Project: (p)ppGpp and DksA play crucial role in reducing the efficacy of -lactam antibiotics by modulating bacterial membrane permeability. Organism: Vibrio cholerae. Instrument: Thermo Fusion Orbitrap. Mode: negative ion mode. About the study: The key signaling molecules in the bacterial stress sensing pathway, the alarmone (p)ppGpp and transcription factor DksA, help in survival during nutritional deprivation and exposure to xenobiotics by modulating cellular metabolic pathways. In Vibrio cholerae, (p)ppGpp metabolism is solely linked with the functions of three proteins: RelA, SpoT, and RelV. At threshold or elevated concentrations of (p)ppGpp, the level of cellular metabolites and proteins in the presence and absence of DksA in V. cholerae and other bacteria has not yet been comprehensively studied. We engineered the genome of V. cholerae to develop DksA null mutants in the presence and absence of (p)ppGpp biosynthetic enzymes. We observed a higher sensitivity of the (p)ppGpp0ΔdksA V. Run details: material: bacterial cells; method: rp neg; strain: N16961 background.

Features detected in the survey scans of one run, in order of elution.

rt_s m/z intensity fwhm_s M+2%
54 259.876 1.0e5 9 -
54 190.973 1.0e5 11 -
54 293.856 5.1e4 9 -
54 295.853 4.9e4 9 -
54 223.900 4.0e4 14 -
54 71.014 3.9e4 12 -
54 192.970 3.8e4 11 -
56 93.008 4.1e4 16 -
58 231.932 2.0e5 21 -
58 201.002 8.7e4 12 -
58 217.992 8.2e4 12 -
58 232.939 6.9e4 12 -
58 146.938 5.6e4 14 -
58 222.984 4.9e4 11 -
58 319.947 4.7e4 11 -
60 187.942 5.6e4 18 -
62 146.046 5.3e4 7 -
63 112.985 9.4e5 175 1
63 460.205 1.2e5 7 -
65 132.868 4.8e4 12 -
67 146.923 5.0e4 48 -
69 190.928 1.2e5 184 53
69 129.976 6.5e4 27 -
69 233.931 3.9e4 175 -
69 134.047 3.5e4 48 -
70 347.040 7.6e4 23 -
70 243.062 4.7e4 11 -
70 101.024 4.0e4 37 -
72 150.042 6.7e5 7 -
72 96.960 9.4e4 41 -
72 362.051 7.6e4 27 -
72 218.030 6.0e4 7 -
72 115.921 4.2e4 44 -
72 247.094 3.9e4 18 -
74 111.020 2.0e6 9 1
74 346.056 3.2e5 16 2
74 267.072 8.4e4 9 8
74 117.928 5.9e4 7 -
76 89.024 8.9e5 9 -
76 157.012 1.5e5 9 -
